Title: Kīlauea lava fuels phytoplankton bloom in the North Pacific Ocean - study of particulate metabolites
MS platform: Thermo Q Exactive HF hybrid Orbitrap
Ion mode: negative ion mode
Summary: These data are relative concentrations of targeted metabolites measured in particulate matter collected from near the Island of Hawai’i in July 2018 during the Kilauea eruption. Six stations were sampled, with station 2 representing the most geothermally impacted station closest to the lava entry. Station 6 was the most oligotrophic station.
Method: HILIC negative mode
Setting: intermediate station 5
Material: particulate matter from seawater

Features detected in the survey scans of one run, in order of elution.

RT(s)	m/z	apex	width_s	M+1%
1044	216.853	1.2e5	8	-
1044	192.911	1.1e5	15	-
1044	143.915	2.1e5	15	-
1044	100.925	9.6e4	9	-
1045	195.905	1.7e5	12	-
1046	61.002	2.1e5	5	-
1046	218.970	7.7e4	26	-
1046	96.976	7.3e4	6	-
1046	214.832	5.9e4	10	-
1047	134.960	1.0e5	127	-
1048	118.932	8.1e4	9	-
1048	162.976	8.1e4	5	-
1049	87.008	8.3e4	26	-
1051	60.967	2.2e5	9	-
1051	60.976	1.2e5	21	-
1051	98.966	1.2e5	27	-
1054	109.040	1.9e5	11	-
1054	145.051	9.4e4	7	-
1054	212.872	5.4e4	9	-
1055	112.985	7.0e4	5	-
1057	164.934	7.0e4	7	-
1058	228.070	7.2e4	10	-
1059	61.008	1.2e5	24	-
1059	135.982	8.9e4	47	-
1059	120.954	5.5e4	7	-
1060	136.979	6.3e4	8	-
1061	112.936	2.2e5	11	-
1062	120.056	5.7e4	11	-
1063	61.010	1.1e5	16	-
1063	112.985	5.6e4	6	-
1064	165.019	8.7e4	15	-
1065	60.948	1.6e5	12	-
1065	60.976	1.1e5	8	-
1065	129.091	9.3e4	32	-
1065	89.023	8.2e4	11	-
1066	61.027	2.1e5	35	-
1066	60.957	1.5e5	10	-
1067	117.040	1.5e5	24	-
1067	98.024	7.9e4	23	-
1068	61.017	1.8e5	10	-
1069	234.947	5.0e4	6	-
1072	61.009	1.2e5	17	-
1072	109.941	7.7e4	6	-
1073	85.028	5.1e4	13	-
1076	131.082	1.6e5	23	-
1077	60.975	1.2e5	27	-
1077	61.005	1.1e5	13	-
1077	64.000	9.4e4	6	-
1078	228.070	8.5e4	11	-
1079	145.051	2.6e5	6	-
1079	60.973	1.2e5	28	-
1079	61.010	1.2e5	8	-
1079	60.976	1.1e5	13	-
1080	148.051	2.7e5	3	-
1080	92.024	2.6e5	6	-
1080	132.056	2.5e5	6	-
1080	121.051	2.1e5	6	-
1080	82.029	1.8e5	6	-
1080	123.055	1.7e5	6	-
1080	122.035	1.7e5	7	-
1080	81.045	1.5e5	8	-
1080	98.024	1.4e5	13	-
1080	163.062	1.0e5	7	-
1080	86.024	8.0e4	6	-
1080	96.976	6.3e4	20	-
1082	107.933	1.1e5	37	-
1082	98.965	9.4e4	6	-
1082	212.018	5.2e4	6	-
1083	214.081	2.6e5	74	-
1083	61.027	1.9e5	11	-
1085	166.054	3.0e5	387	-
1085	227.711	1.4e5	48	-
1086	214.832	9.2e4	34	-
1086	161.979	6.5e4	14	-
1087	61.017	2.2e5	10	-
1087	61.036	1.1e5	5	-
1088	64.000	9.8e4	6	-
1088	162.976	9.5e4	54	-
1089	60.967	1.5e5	40	-
1089	87.008	4.6e4	6	-
1090	270.066	1.0e5	12	-
1090	129.091	8.4e4	10	-
1090	133.017	6.8e4	17	-
1091	150.959	1.9e5	40	-
1091	249.971	1.3e5	95	-
1091	108.936	9.2e4	28	-
1091	135.982	9.7e4	42	-
1091	256.237	9.1e4	6	-
1091	120.056	9.0e4	13	-
1091	230.955	6.7e4	6	-
1092	68.013	3.3e5	6	-
1092	60.869	3.2e5	9	-
1092	91.029	3.2e5	5	-
1092	145.051	3.1e5	4	-
1092	132.056	2.8e5	5	-
1092	92.024	2.8e5	6	-
1092	136.051	2.1e5	6	-
1092	82.029	2.0e5	7	-
1092	121.051	1.6e5	6	-
1092	134.035	1.4e5	6	-
1092	118.040	1.4e5	5	-
1092	61.009	1.1e5	17	-
1092	132.867	8.1e4	16	-
1092	560.877	7.8e4	10	-
1093	61.017	2.3e5	7	-
1093	61.010	1.2e5	38	-
1093	138.019	8.0e4	19	-
1093	193.973	5.9e4	7	-
1094	60.978	1.3e5	19	-
1098	256.237	7.9e4	5	-
1098	199.170	6.6e4	12	-
1100	98.966	1.1e5	11	-
1100	94.956	9.0e4	75	-
1101	190.918	1.3e5	38	-
1101	227.713	1.2e5	12	-
1101	148.112	7.7e4	6	-
1103	76.969	3.1e5	183	-
1103	350.868	7.3e4	6	-
1104	114.935	3.2e5	4	-
1104	61.027	1.7e5	21	-
1104	184.937	8.0e4	21	-
1104	133.017	7.9e4	5	-
1104	98.024	6.7e4	13	-
1105	61.010	1.3e5	9	-
1105	214.832	8.9e4	18	-
1105	112.985	8.0e4	26	-
1106	60.973	1.3e5	29	-
1107	156.000	1.2e5	19	-
1107	84.008	7.0e4	20	-
1107	258.922	5.0e4	6	-
1108	61.036	1.1e5	16	-
1108	129.091	8.9e4	53	-
1109	227.709	1.4e5	51	-
1109	228.070	8.4e4	5	-
1109	117.018	5.9e4	6	-
1110	348.870	2.8e5	108	-
1110	61.017	2.7e5	10	-
1111	60.967	1.7e5	6	-
1111	61.008	1.2e5	18	-
1111	560.877	7.6e4	13	-
1112	61.027	2.1e5	13	-
1112	264.943	1.3e5	29	-
1113	60.974	1.3e5	12	-
1113	270.066	8.3e4	6	-
1113	89.023	6.6e4	11	-
1114	212.834	1.0e5	43	-
1114	138.913	7.2e4	9	-
1114	193.973	6.1e4	15	-
1114	60.980	1.3e5	14	-
1115	109.040	2.9e5	13	-
1115	145.051	1.5e5	13	-
1115	148.051	9.6e4	17	-
1116	64.000	9.2e4	9	-
1117	171.067	6.9e4	8	-
1117	122.035	5.9e4	9	-
1117	172.976	4.7e4	8	-
1118	60.869	3.1e5	11	-
1119	214.081	2.6e5	45	-
1119	117.018	6.2e4	6	-
1120	60.956	2.2e5	32	-
1120	61.016	1.7e5	10	-
1120	138.019	9.4e4	10	-
1120	228.070	6.8e4	6	-
1121	92.024	1.1e5	11	-
1121	87.008	7.0e4	4	-
1123	161.979	7.4e4	9	-
1123	148.112	5.0e4	7	-
1124	109.941	9.3e4	30	-
1124	96.976	6.9e4	6	-
1125	60.967	1.2e5	7	-
1125	227.713	1.3e5	17	-
1125	184.937	9.2e4	31	-
1126	107.933	8.9e4	56	-
1126	133.017	7.6e4	6	-
1127	199.170	7.7e4	9	-
1127	76.997	7.7e4	10	-
1128	91.029	1.7e5	18	-
1128	165.019	6.5e4	26	-
1130	60.957	1.7e5	21	-
1130	82.029	6.7e4	6	-
1131	109.040	3.0e5	6	-
1131	78.958	1.0e5	16	-
1131	318.887	8.1e4	13	-
1131	326.876	7.9e4	22	-
1131	212.873	4.9e4	6	-
1132	61.027	2.0e5	19	-
1137	156.000	1.5e5	49	-
1137	118.941	1.7e5	10	-
1137	158.925	1.6e5	11	-
1137	98.024	9.4e4	58	-
1137	237.124	8.4e4	29	-
1138	60.976	9.0e4	12	-
1139	139.937	8.6e4	13	-
1139	199.170	6.0e4	6	-
1141	171.138	1.2e5	104	-
1141	211.282	6.9e4	17	-
1142	92.024	2.4e5	6	-
1142	132.056	2.1e5	11	-
1142	121.051	1.5e5	8	-
1142	159.067	9.6e4	8	-
